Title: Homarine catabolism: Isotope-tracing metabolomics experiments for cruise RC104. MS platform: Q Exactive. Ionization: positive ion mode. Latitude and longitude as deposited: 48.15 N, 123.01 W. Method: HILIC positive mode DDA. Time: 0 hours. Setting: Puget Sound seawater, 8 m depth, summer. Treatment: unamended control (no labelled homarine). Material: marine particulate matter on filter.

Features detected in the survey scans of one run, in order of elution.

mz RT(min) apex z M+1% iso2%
124.0063 13.11 1.1e4 - - -
178.1226 13.11 8.2e3 - - -
536.1649 13.11 7.3e3 - - -
187.1263 13.11 7.2e3 - - -
308.9567 13.11 6.3e3 - - -
139.0502 13.11 5.9e3 - - -
277.1392 13.14 2.2e4 - - -
133.0971 13.14 7.9e3 - - -
117.1136 13.16 9.2e3 - - -
401.0604 13.16 8.4e3 - - -
199.1692 13.16 6.6e3 - - -
203.9555 13.16 5.9e3 - - -
123.0552 13.18 8.9e3 - - -
200.0446 13.18 7.3e3 - - -
131.0815 13.18 6.5e3 - - -
512.8944 13.18 6.4e3 - - -
649.8809 13.18 6.3e3 - - -
453.9737 13.21 1.2e4 - - -
183.0322 13.21 9.9e3 - - -
201.0011 13.21 8.6e3 - - -
186.0357 13.21 8.6e3 - - -
106.0379 13.21 7.0e3 - - -
163.5244 13.21 7.0e3 - - -
109.1014 13.21 6.4e3 - - -
183.0783 13.21 5.9e3 - - -
141.0138 13.23 1.6e4 - - -
209.0518 13.23 9.8e3 - - -
440.1159 13.23 7.9e3 - - -
81.5211 13.23 6.0e3 - - -
165.0639 13.26 4.2e4 - - -
166.0733 13.26 9.2e3 - - -
374.9618 13.26 8.4e3 - - -
238.9505 13.26 6.6e3 - - -
241.0225 13.26 5.9e3 - - -
195.1227 13.28 7.3e3 - - -
394.0064 13.28 7.1e3 - - -
359.1381 13.28 7.0e3 - - -
161.9988 13.28 6.6e3 - - -
223.0500 13.28 6.3e3 - - -
117.1024 13.28 6.1e3 - - -
239.9846 13.30 3.7e4 - - -
414.9801 13.30 1.8e4 - - -
223.0207 13.30 1.6e4 - - -
165.0508 13.30 6.9e3 - - -
92.0710 13.30 6.8e3 - - -
309.9536 13.30 6.5e3 - - -
142.0479 13.33 1.5e4 - - -
355.3676 13.33 7.0e3 - - -
303.1771 13.35 1.0e4 - - -
196.9751 13.35 8.8e3 - - -
168.0501 13.35 8.6e3 - - -
214.0701 13.35 8.5e3 - - -
83.0562 13.35 7.7e3 - - -
499.9513 13.35 5.9e3 - - -
123.0317 13.37 3.0e4 - - -
164.0532 13.37 1.4e4 - - -
142.0263 13.40 1.9e4 - - -
212.9857 13.40 1.9e4 - - -
434.9290 13.40 1.1e4 - - -
102.0665 13.40 5.8e3 - - -
190.0497 13.40 5.8e3 - - -
158.0147 13.42 3.3e4 - - -
198.0091 13.42 3.1e4 - - -
123.3941 13.42 8.9e3 - - -
112.0871 13.42 8.9e3 - - -
253.9520 13.42 7.5e3 - - -
163.5244 13.42 6.5e3 - - -
129.0658 13.42 5.8e3 - - -
236.9530 13.45 1.7e4 - - -
335.0732 13.45 1.7e4 - - -
137.9802 13.45 1.4e4 - - -
180.0727 13.45 8.8e3 - - -
512.8946 13.45 7.4e3 - - -
83.0657 13.45 7.3e3 - - -
311.9550 13.45 7.0e3 - - -
252.1438 13.45 6.8e3 - - -
193.1335 13.45 6.6e3 - - -
324.0587 13.45 6.4e3 - - -
241.9821 13.45 6.2e3 - - -
110.0603 13.45 6.0e3 - - -
176.0253 13.45 6.0e3 - - -
233.9803 13.47 2.6e4 - - -
131.1178 13.47 2.2e4 - - -
647.8831 13.47 1.0e4 1 64 -
178.9626 13.47 9.7e3 - - -
183.0782 13.47 6.9e3 - - -
122.9699 13.47 6.7e3 - - -
187.1263 13.47 6.5e3 - - -
164.0338 13.47 6.0e3 - - -
95.0495 13.50 4.1e4 - - -
164.0802 13.50 1.3e4 - - -
125.0469 13.50 9.4e3 - - -
214.1095 13.50 9.3e3 - - -
295.9776 13.50 8.0e3 - - -
240.1421 13.50 7.8e3 - - -
65.0267 13.50 6.1e3 - - -
352.2591 13.52 1.5e4 - - -
130.9328 13.52 1.4e4 - - -
354.9773 13.52 7.0e3 - - -
81.5211 13.52 6.4e3 - - -
